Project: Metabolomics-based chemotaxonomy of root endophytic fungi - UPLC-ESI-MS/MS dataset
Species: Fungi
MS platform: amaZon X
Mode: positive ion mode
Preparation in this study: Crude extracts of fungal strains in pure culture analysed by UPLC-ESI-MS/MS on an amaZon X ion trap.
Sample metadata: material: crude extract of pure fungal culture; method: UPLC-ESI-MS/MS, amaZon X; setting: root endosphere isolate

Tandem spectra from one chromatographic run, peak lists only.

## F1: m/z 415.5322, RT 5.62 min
253.0766:8;
261.1003:6;
299.0523:6;
323.1725:6;
351.1051:9;
361.1909:14;
369.1577:6;
379.1777:39;
380.1583:8;
387.1833:9;
396.2992:12;
397.1624:100;
398.1708:27;
399.2841:6

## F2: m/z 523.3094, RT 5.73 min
307.0693:15;
351.1995:9;
365.0856:100;
366.0876:9;
391.1004:18;
435.1702:10;
437.2039:11;
461.1987:11;
463.1429:37;
479.1700:30;
480.1163:9;
505.2038:25;
506.2040:14;
507.1973:12

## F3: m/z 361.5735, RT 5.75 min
202.9773:7;
205.0878:6;
213.0644:7;
243.0130:7;
255.1002:8;
261.1293:100;
262.0690:15;
275.1302:8;
316.0945:8;
317.0476:17;
342.1069:19;
343.0635:38;
344.1471:15;
345.1815:7

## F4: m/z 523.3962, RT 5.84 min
179.0573:22;
263.1121:23;
307.0324:48;
365.0605:42;
419.2090:38;
435.1271:24;
437.1521:91;
438.1587:24;
463.1663:38;
465.1727:27;
479.1638:100;
480.1905:29;
505.1642:53;
507.1596:45

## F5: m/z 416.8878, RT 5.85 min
273.1807:7;
319.1322:11;
323.2009:8;
335.2061:7;
353.1769:8;
355.1031:8;
363.2173:14;
369.2027:10;
379.1563:13;
381.1878:52;
397.1863:63;
398.1436:19;
399.1811:100;
400.2058:14

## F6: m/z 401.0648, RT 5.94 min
289.1104:5;
307.1788:6;
319.2130:5;
337.2534:6;
347.1693:6;
353.1552:7;
355.2336:11;
363.1750:6;
365.2074:43;
366.2158:15;
381.1928:15;
382.2068:6;
383.2018:100;
384.2184:20

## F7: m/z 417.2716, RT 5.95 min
301.1377:12;
353.1506:8;
354.1926:8;
363.1701:13;
369.1667:13;
371.2261:10;
379.2007:20;
380.1699:9;
381.2226:46;
382.1714:14;
397.1870:39;
398.1651:22;
399.1942:100;
400.1925:25

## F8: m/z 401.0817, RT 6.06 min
147.1430:10;
217.1193:9;
289.1098:10;
337.1962:12;
339.1360:11;
353.2086:31;
355.1857:16;
363.1436:39;
364.2265:11;
365.1911:36;
381.1863:100;
382.1788:33;
383.1744:93;
384.2298:10

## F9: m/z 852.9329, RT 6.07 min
398.3376:29;
399.2783:6;
706.4490:100;
707.4036:54;
708.4108:12

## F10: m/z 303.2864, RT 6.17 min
259.0265:25;
283.1996:5;
284.1206:6;
285.0163:100;
286.0206:5

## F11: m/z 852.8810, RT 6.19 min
398.3200:27;
399.3044:7;
433.2198:9;
706.3998:100;
707.3887:58;
708.3627:10;
716.0610:6;
792.1668:6;
814.1821:16;
815.1949:12;
816.0379:6;
832.2871:9;
833.2961:9;
835.3237:6

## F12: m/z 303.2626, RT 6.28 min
151.0295:5;
189.0499:7;
258.0545:9;
259.0654:29;
260.0722:6;
282.9861:6;
284.1711:7;
285.0324:100;
286.0464:13

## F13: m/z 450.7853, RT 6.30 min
337.1605:9;
345.2083:10;
355.1979:10;
363.2087:53;
364.1964:8;
373.1743:17;
389.1912:11;
391.2011:31;
399.2458:12;
405.2257:17;
419.1829:100;
420.2095:28;
431.1653:25;
433.1935:27

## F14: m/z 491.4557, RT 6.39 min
261.1168:22;
289.1433:13;
317.1012:14;
333.0764:6;
413.2155:19;
414.1592:9;
431.1873:100;
432.1883:32;
433.1827:11;
447.1811:8;
455.2242:8;
456.2278:6;
473.1935:54;
474.2057:11

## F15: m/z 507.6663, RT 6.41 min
261.1379:23;
335.1149:46;
363.1525:28;
405.1805:100;
419.2330:18;
423.2096:86;
429.2022:30;
431.2107:24;
447.2060:67;
449.2012:55;
465.1769:64;
489.2249:33;
490.1937:20;
491.1867:89

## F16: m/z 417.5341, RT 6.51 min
133.0606:9;
159.1139:13;
185.1412:10;
199.1245:11;
213.0931:10;
229.0851:10;
363.1337:9;
365.1971:24;
381.1978:56;
382.1689:11;
383.2561:18;
399.2006:100;
400.1903:22;
401.1667:9

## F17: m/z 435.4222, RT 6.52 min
159.1418:5;
201.1154:5;
347.2195:8;
355.1981:5;
365.2041:18;
381.2366:6;
383.1985:53;
384.1895:13;
399.1911:7;
400.2826:11;
401.2223:100;
402.2021:14;
417.2208:24;
418.2125:8

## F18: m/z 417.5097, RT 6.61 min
213.1130:9;
257.1018:8;
283.1078:7;
321.1953:9;
335.2535:7;
339.1523:15;
357.1608:9;
363.1243:15;
365.1623:10;
369.1528:8;
381.2071:52;
382.2255:15;
399.2271:100;
400.2159:19

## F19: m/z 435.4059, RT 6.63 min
197.0714:9;
213.0633:10;
365.2168:22;
371.1912:13;
381.2577:13;
383.1872:42;
390.2197:14;
399.2420:33;
400.2574:18;
401.2211:100;
404.1324:12;
416.2097:42;
417.1982:70;
418.1861:17

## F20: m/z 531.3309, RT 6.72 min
247.0490:25;
273.0781:22;
345.1229:22;
383.1706:42;
457.1145:21;
469.1721:25;
481.1344:25;
495.1560:31;
497.2350:100;
498.2080:28;
499.1547:18;
513.2034:42;
514.2075:28;
515.1966:23

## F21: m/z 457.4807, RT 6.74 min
269.1064:9;
321.1334:8;
361.2014:18;
379.2055:62;
380.2115:17;
381.1653:8;
397.1834:100;
398.1665:32;
399.2501:9;
421.1815:13;
437.2092:8;
438.1531:9;
439.1927:84;
440.1721:20

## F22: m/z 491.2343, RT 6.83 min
405.1874:4;
413.1242:10;
429.1929:10;
431.2000:100;
432.2150:26;
433.2288:11;
447.1721:16;
455.2075:5;
471.1728:6;
473.2111:21;
474.2017:4

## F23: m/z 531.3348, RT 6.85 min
413.1380:9;
431.1961:10;
441.1877:12;
453.2026:6;
457.1840:8;
471.1509:7;
495.1783:14;
497.1908:100;
498.2093:38;
499.1438:12;
511.1388:8;
513.1965:28;
514.1267:7;
515.2098:8

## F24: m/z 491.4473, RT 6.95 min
333.1942:11;
377.2331:9;
395.2098:10;
396.1753:7;
405.1472:6;
413.2275:19;
431.1890:100;
432.2051:27;
433.1865:7;
447.2342:23;
455.2167:11;
457.1664:5;
473.2220:83;
474.2299:21

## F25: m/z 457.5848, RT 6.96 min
329.1783:13;
361.1611:23;
362.2384:10;
379.1798:50;
380.1869:26;
397.2172:100;
398.1788:32;
399.2456:10;
413.1679:10;
415.1797:9;
421.2013:12;
439.1843:71;
440.2070:19;
441.2633:10

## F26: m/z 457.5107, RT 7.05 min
351.2129:9;
361.1595:11;
369.1692:13;
379.1953:40;
380.2021:17;
381.2339:14;
397.1965:100;
398.1499:17;
399.1809:8;
421.1472:11;
438.1662:9;
439.1913:95;
440.2050:21;
441.2545:23

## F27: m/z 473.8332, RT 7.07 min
371.1527:13;
377.1366:10;
379.1663:13;
389.2238:9;
395.2051:18;
397.2082:23;
413.1901:24;
415.1925:20;
429.1805:12;
431.2301:100;
439.2080:15;
455.1818:38;
456.2131:14;
457.2234:31

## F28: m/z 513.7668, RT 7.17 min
317.0966:13;
329.1729:7;
387.1621:100;
388.1641:18;
443.1499:13;
453.1828:9;
455.1191:13;
455.3290:5;
469.1982:6;
483.1597:8;
495.1743:27;
496.1587:11;
497.1916:33

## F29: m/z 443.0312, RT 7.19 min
325.1647:23;
347.2124:16;
355.2667:7;
363.1918:8;
365.2043:75;
366.2030:15;
381.1548:13;
383.2276:100;
384.1972:25;
385.1937:65;
423.1768:17;
424.2060:10;
425.2439:46;
426.1813:9

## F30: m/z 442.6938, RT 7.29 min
301.1746:9;
337.2382:9;
347.1920:16;
363.2069:60;
364.1870:14;
365.2250:55;
366.2111:14;
381.2035:72;
382.1973:16;
383.1836:100;
384.2272:17;
423.2047:44;
424.2056:20;
425.2487:23

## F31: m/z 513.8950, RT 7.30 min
301.0435:18;
331.1364:17;
361.1057:14;
387.1687:30;
413.1453:14;
437.2724:17;
439.1707:100;
440.1797:24;
441.1437:13;
453.2010:37;
455.1713:16;
495.1954:84;
496.1676:25;
497.1890:62

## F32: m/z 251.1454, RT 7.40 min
151.0453:5;
177.0357:6;
189.0946:6;
205.0074:25;
207.0562:11;
233.0266:100

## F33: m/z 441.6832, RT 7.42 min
323.2026:9;
327.1127:13;
337.2979:9;
347.2308:20;
355.2220:11;
363.2198:12;
365.2320:54;
381.2163:21;
383.2225:100;
405.2372:13;
407.1758:10;
423.2312:41;
424.2173:11;
425.2586:19

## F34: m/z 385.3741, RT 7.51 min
185.1194:4;
203.1312:5;
213.1317:5;
215.1215:7;
227.1720:4;
231.1139:10;
255.1787:7;
321.2424:8;
337.2620:9;
339.2193:17;
349.1950:20;
350.2062:5;
367.2186:100;
368.2344:33

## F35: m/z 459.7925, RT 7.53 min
319.1298:16;
363.1802:33;
365.2299:24;
381.2104:71;
382.2084:25;
383.2238:50;
399.1968:100;
400.1949:32;
401.2422:87;
423.1708:19;
425.2501:13;
441.1840:64;
442.2368:22;
443.2968:49

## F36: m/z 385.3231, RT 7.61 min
149.1171:8;
203.1227:4;
213.1414:5;
215.1465:5;
231.0784:5;
267.0530:5;
321.1557:6;
337.2169:14;
339.2153:9;
349.2072:23;
365.1949:24;
366.2040:7;
367.2155:100;
368.2413:11

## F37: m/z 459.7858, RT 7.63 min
339.2404:5;
345.2269:6;
363.1754:25;
364.2064:7;
381.2025:60;
382.2097:19;
383.2108:7;
399.2131:100;
400.2266:29;
401.2063:11;
423.1827:12;
441.2247:61;
442.2199:20;
443.2120:8

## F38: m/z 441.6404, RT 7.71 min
159.1557:9;
335.2377:7;
345.1752:11;
347.1946:7;
353.1654:8;
363.2220:63;
364.1745:13;
365.2081:12;
381.2043:100;
382.1877:26;
383.2061:22;
399.2151:7;
423.1980:66;
424.2258:17

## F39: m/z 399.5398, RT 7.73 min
189.1210:5;
213.1794:5;
217.0809:5;
271.1922:5;
301.0655:5;
321.1701:12;
323.2344:6;
327.1031:5;
339.2141:11;
353.2425:9;
363.1933:42;
364.2110:7;
381.1691:100;
382.1693:20

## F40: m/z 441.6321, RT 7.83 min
353.2252:7;
363.2125:45;
364.1543:14;
365.2139:8;
381.2229:100;
382.2370:18;
383.2031:17;
399.2048:8;
405.2660:11;
413.2298:10;
422.2328:11;
423.2156:64;
424.2013:16;
425.2365:14

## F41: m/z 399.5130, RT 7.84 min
161.0963:11;
165.0707:9;
313.1329:9;
337.1174:10;
337.2856:13;
339.0685:11;
353.1831:18;
355.2051:18;
363.2055:24;
366.9698:9;
380.1454:13;
381.1768:100;
382.1671:18;
383.1154:9

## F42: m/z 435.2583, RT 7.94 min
365.2704:26;
375.1284:14;
383.2256:46;
384.2317:15;
397.1991:31;
398.1752:9;
399.2047:27;
400.1994:12;
401.1964:95;
402.2675:12;
415.2079:100;
416.1999:38;
417.2011:66;
418.2261:15

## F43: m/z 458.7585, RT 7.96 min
223.0705:17;
363.1808:24;
381.1768:46;
382.1958:17;
397.1612:17;
399.2228:66;
400.2672:18;
421.2330:20;
423.2518:23;
429.2563:13;
439.2167:58;
440.1711:28;
441.2194:100;
442.2288:26

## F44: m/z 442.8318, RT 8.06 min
347.1763:30;
363.2162:16;
365.2332:74;
366.2101:13;
381.2106:39;
382.1690:13;
383.2005:100;
384.2234:18;
398.2149:13;
405.2178:10;
407.2363:13;
423.1991:27;
425.2231:49;
426.2469:14

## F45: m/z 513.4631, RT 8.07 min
413.1945:15;
439.1998:100;
440.1693:28;
467.2098:14;
495.1720:5

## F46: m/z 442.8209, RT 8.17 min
335.1741:16;
363.2322:30;
365.1919:38;
366.2097:14;
381.1463:35;
382.2263:19;
383.1909:46;
405.2414:31;
406.2474:18;
407.2979:29;
423.2057:100;
424.2642:40;
425.2419:59;
426.2095:16

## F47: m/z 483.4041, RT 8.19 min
383.1899:13;
395.2240:28;
413.2450:36;
422.1246:12;
423.2044:17;
425.2019:22;
427.1785:11;
440.1201:18;
447.2296:19;
455.1402:16;
464.1725:22;
465.2427:100;
466.2420:63;
467.1743:18

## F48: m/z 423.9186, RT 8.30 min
195.0252:25;
251.0696:69;
283.1272:25;
295.1454:23;
347.1963:26;
355.1667:26;
363.2034:26;
365.1643:63;
379.1345:16;
383.2418:20;
395.2647:18;
404.2338:29;
405.2156:100;
406.2223:35

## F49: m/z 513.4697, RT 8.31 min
387.1815:13;
409.2270:18;
439.1823:29;
453.1565:29;
455.1700:46;
467.2237:68;
468.1795:25;
471.1887:50;
483.1264:13;
485.2287:21;
494.2229:24;
495.2362:100;
496.1996:62;
497.1782:43

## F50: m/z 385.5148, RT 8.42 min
119.0663:12;
161.0977:14;
201.1082:26;
213.1533:18;
215.1538:19;
231.0553:20;
267.1646:11;
321.2639:21;
337.2328:18;
339.2422:31;
349.2074:45;
350.1705:12;
367.2640:100;
368.2412:16

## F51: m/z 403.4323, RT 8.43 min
199.1085:5;
201.1054:10;
203.1360:8;
285.2973:5;
321.3218:5;
337.2272:7;
339.1602:4;
349.2439:22;
350.1836:5;
357.1585:5;
367.2183:52;
368.2047:13;
385.2040:100;
386.1913:18

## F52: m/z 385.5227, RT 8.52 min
147.0816:11;
201.1101:10;
203.1248:9;
213.1248:14;
215.1649:16;
231.1423:13;
267.1754:10;
321.2368:19;
337.1871:12;
339.2450:15;
349.2256:45;
350.1966:11;
367.2104:100;
368.1892:19

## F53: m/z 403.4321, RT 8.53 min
189.1340:4;
201.1618:5;
215.0947:4;
321.1659:4;
337.1589:5;
339.2404:7;
349.2220:19;
350.2516:4;
359.0780:5;
366.1904:4;
367.2116:56;
368.2509:8;
385.1924:100;
386.2445:15

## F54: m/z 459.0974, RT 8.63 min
187.1353:15;
353.2402:9;
363.2013:42;
381.2031:72;
382.1808:15;
397.2207:8;
399.2159:59;
400.1756:12;
423.2232:29;
424.2686:11;
439.2287:17;
440.2148:11;
441.2211:100;
442.1556:15

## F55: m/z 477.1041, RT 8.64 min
363.2179:24;
364.2595:6;
381.2410:47;
382.1870:14;
399.1813:77;
400.2129:22;
415.2063:10;
417.2247:36;
441.1868:42;
442.2870:8;
457.2472:14;
458.2292:9;
459.2509:100;
460.1752:32

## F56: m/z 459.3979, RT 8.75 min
335.1866:9;
345.1876:5;
353.2135:11;
363.1751:23;
381.2094:63;
382.2006:19;
399.2280:100;
400.2464:29;
415.1726:7;
417.2511:5;
423.2464:14;
439.2428:11;
441.2119:49;
442.2255:20

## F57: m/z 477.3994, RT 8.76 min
363.1912:33;
365.1837:24;
381.1902:52;
383.2089:16;
399.2159:59;
400.1973:19;
415.1437:22;
417.2073:100;
418.2689:21;
441.1731:24;
443.2598:51;
444.1988:20;
457.3175:21;
459.1714:51

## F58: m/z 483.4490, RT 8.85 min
232.9962:48;
234.0473:13;
305.0566:22;
353.1967:13;
369.2077:14;
383.2238:12;
411.0620:9;
422.2611:9;
423.2073:100;
424.2016:20;
463.2020:22;
464.2933:11;
465.2514:23;
466.2879:15

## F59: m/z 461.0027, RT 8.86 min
189.1205:27;
311.1699:42;
365.2034:65;
366.1918:16;
371.2030:23;
383.2042:100;
384.2141:24;
399.2074:12;
401.2264:52;
402.2294:13;
425.2033:38;
441.2159:14;
443.2369:40;
444.2156:10

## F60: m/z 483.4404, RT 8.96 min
233.0200:42;
235.0361:53;
305.1142:23;
421.2374:82;
422.1880:44;
423.2486:100;
424.1991:36;
425.1953:65;
453.2089:21;
463.2182:68;
464.2783:32;
465.2439:65;
466.2007:52;
467.1521:32

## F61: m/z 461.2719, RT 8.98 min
311.1735:26;
344.0561:26;
365.2025:41;
381.1616:32;
383.2318:80;
384.2357:24;
399.2405:32;
401.2226:47;
414.1889:23;
425.2655:45;
441.2196:90;
442.2023:100;
443.2240:68;
444.2726:52

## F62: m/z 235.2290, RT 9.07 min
121.0962:9;
130.9408:6;
134.9586:12;
149.0872:9;
158.9789:19;
162.9569:5;
173.0789:26;
175.9585:11;
189.0479:100;
191.0757:54;
192.0186:4;
193.0404:8;
205.0357:6;
216.9974:38

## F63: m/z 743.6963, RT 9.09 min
220.0471:4;
355.0830:12;
395.1714:18;
396.1724:5;
423.1520:100;
424.0369:14;
494.2083:6;
512.2112:15;
513.2357:7;
675.1974:13;
676.2897:7;
725.3052:4

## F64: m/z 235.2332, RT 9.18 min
121.0373:14;
131.0229:12;
159.0011:33;
161.1203:12;
163.0122:15;
164.9886:11;
173.0660:34;
176.0735:18;
189.0516:100;
191.0630:82;
193.0310:44;
202.9906:9;
207.0201:24;
217.0383:87

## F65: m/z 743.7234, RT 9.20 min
220.0964:14;
318.2997:19;
355.1294:19;
395.1642:33;
423.1777:100;
424.1958:29;
437.1832:23;
512.2562:19;
675.2586:18;
707.2952:14;
723.3643:25;
724.2804:16;
725.2906:22;
726.3245:15

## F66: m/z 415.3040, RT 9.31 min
119.0586:100;
133.0310:19;
259.0741:14;
277.0640:20;
295.0342:29;
353.1108:15;
355.2071:12;
368.2306:13;
370.1675:11;
371.0869:12;
395.1237:10;
396.2257:54;
397.1261:46;
398.0102:11

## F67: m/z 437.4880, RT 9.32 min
277.0911:37;
279.1220:20;
295.1060:25;
303.1028:100;
339.1500:29;
347.1396:25;
391.1937:19;
392.1538:25;
401.1476:22;
409.2326:36;
418.2266:36;
419.2361:99;
420.1191:49;
421.1813:62

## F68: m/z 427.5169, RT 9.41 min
349.2250:38;
350.2052:17;
367.2134:100;
368.2314:29;
369.2416:4;
385.2119:6;
409.2283:16;
410.2408:4

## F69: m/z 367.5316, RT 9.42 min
185.0533:7;
213.0745:14;
239.1084:6;
241.1431:6;
253.1004:7;
265.1603:6;
279.2409:6;
291.1398:6;
311.1414:9;
321.2225:6;
339.2623:9;
340.2850:8;
349.2043:100;
350.1574:19

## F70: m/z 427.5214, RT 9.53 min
349.2223:40;
350.2380:9;
367.2249:100;
368.2449:25;
384.2826:7;
385.2260:6;
409.2336:13;
410.2025:14

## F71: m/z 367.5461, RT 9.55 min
199.0556:7;
213.1044:17;
215.1349:7;
227.1327:7;
231.0403:6;
253.1412:7;
255.1025:6;
309.1152:8;
321.2716:10;
331.1855:8;
339.2029:13;
348.2197:6;
349.1910:100;
350.2012:11

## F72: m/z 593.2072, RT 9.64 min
229.1719:17;
303.1544:23;
326.1506:16;
327.0983:29;
329.1634:38;
361.1195:33;
461.2095:100;
503.2728:20;
557.1247:20;
573.1951:24;
574.2687:49;
575.2716:48;
576.1416:34;
577.3348:21

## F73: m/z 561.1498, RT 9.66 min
329.1570:19;
385.2445:17;
427.2188:24;
429.2436:100;
445.2158:23;
471.2307:27;
497.2735:21;
511.2299:25;
527.1766:30;
529.2357:52;
541.2211:59;
542.1852:55;
543.1331:35;
544.1843:29

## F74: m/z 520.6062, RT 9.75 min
184.0320:100;
184.9901:5;
502.2984:91;
503.2472:22

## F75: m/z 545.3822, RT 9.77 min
428.9963:20;
430.0259:12;
456.0336:12;
459.0726:18;
470.0654:47;
471.0244:100;
472.0297:44;
487.0112:26;
501.0346:18;
502.0461:77;
503.0817:25;
504.1048:12;
513.1309:17;
527.3307:22

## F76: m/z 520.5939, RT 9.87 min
184.0564:85;
349.2182:5;
365.0960:7;
461.1631:8;
483.1438:5;
484.1087:4;
485.2751:5;
487.3728:4;
501.3159:14;
502.3079:100;
503.2796:54;
504.2827:9

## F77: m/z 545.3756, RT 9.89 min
429.0666:58;
459.0224:16;
460.0465:17;
469.9679:21;
471.0521:100;
472.0386:24;
487.1137:37;
502.0194:47;
503.0840:27;
511.3232:22;
513.2815:34;
527.2857:88;
528.2968:46;
529.1073:18

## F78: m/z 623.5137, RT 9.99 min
192.9576:5;
263.0079:9;
299.1430:14;
348.1229:5;
349.1009:100;
419.1857:59;
468.1318:7;
469.1072:55;
495.1373:4;
569.1252:6;
605.2166:5;
606.2671:7;
607.2673:5;
621.3558:44

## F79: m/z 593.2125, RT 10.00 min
307.0525:43;
343.1493:32;
361.1463:52;
365.1880:32;
387.2446:41;
401.1622:44;
405.2681:100;
421.1921:99;
461.2581:56;
573.3319:63;
574.1518:71;
575.3519:59;
576.2004:77;
577.1579:33

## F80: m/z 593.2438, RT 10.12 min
361.1491:36;
405.1798:60;
421.1929:100;
422.1512:36;
460.2720:70;
461.3119:59;
496.0981:66;
556.1702:45;
557.2385:52;
573.2581:58;
574.3530:54;
575.3507:37;
576.2046:34;
577.0724:47

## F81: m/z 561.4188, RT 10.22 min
229.0572:25;
329.1224:23;
361.1281:23;
397.2231:32;
411.2100:22;
429.2267:100;
430.2272:20;
497.2257:17;
511.2146:23;
527.2639:33;
529.2751:46;
542.2230:62;
543.3047:34;
544.2029:23

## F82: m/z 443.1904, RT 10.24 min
199.1464:8;
231.0978:8;
301.1661:7;
365.1588:15;
381.2479:9;
383.2092:13;
397.3146:7;
405.2047:12;
406.2367:16;
407.2699:24;
423.2656:59;
424.2676:31;
425.2650:100;
426.2561:34

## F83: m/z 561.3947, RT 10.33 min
261.0894:74;
313.1434:34;
343.1400:35;
391.2517:100;
409.0447:34;
411.2193:100;
413.1557:46;
427.2194:42;
429.2158:96;
430.2532:51;
497.2489:76;
527.2974:56;
529.1976:53;
543.2363:91

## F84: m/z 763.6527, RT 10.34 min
423.1507:10;
441.1873:13;
465.1967:6;
491.1146:11;
495.2809:9;
519.1693:7;
545.1293:10;
563.2148:10;
617.2358:8;
665.2820:8;
691.2018:33;
692.3243:8;
719.2966:100;
720.2784:35

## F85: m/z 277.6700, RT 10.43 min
121.1338:11;
161.0912:11;
163.1363:35;
165.1150:11;
171.1532:7;
187.1118:7;
205.1455:9;
217.1492:63;
231.1464:8;
233.1405:25;
235.1382:21;
241.1526:37;
259.1532:100;
260.1243:8

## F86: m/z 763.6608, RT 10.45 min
317.2023:100;
318.0978:12;
423.2273:10;
450.1933:21;
467.2047:9;
468.2182:48;
469.2082:20;
691.1434:19;
719.2535:38;
743.1558:12;
743.4142:22;
744.3047:31;
745.3104:26;
746.3754:20

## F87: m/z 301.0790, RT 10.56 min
141.0374:13;
170.9165:11;
185.0558:7;
186.9379:9;
237.1153:7;
245.0004:100;
245.9746:17;
247.1783:4;
255.0110:7;
278.0533:7;
282.1771:13;
282.3004:5;
283.2304:24;
284.1837:11

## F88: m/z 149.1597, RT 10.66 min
107.0803:64;
136.6154:81;
147.4591:100

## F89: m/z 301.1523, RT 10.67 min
121.0943:29;
171.0820:36;
171.9760:40;
173.1034:28;
237.0894:34;
245.0538:66;
245.8658:56;
255.1133:53;
264.1736:25;
265.1307:48;
281.1654:100;
282.1664:91;
283.1223:98;
284.2690:26

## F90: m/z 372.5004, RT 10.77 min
116.0870:98;
270.1824:6;
282.2456:61;
283.2631:7;
300.2945:100;
301.2448:18;
336.3141:27;
341.0844:5;
353.2352:9;
354.3511:41;
355.2251:17

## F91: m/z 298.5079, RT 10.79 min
180.2300:4;
199.0449:4;
241.0218:5;
243.1529:7;
261.1848:13;
279.1671:100;
280.2526:19
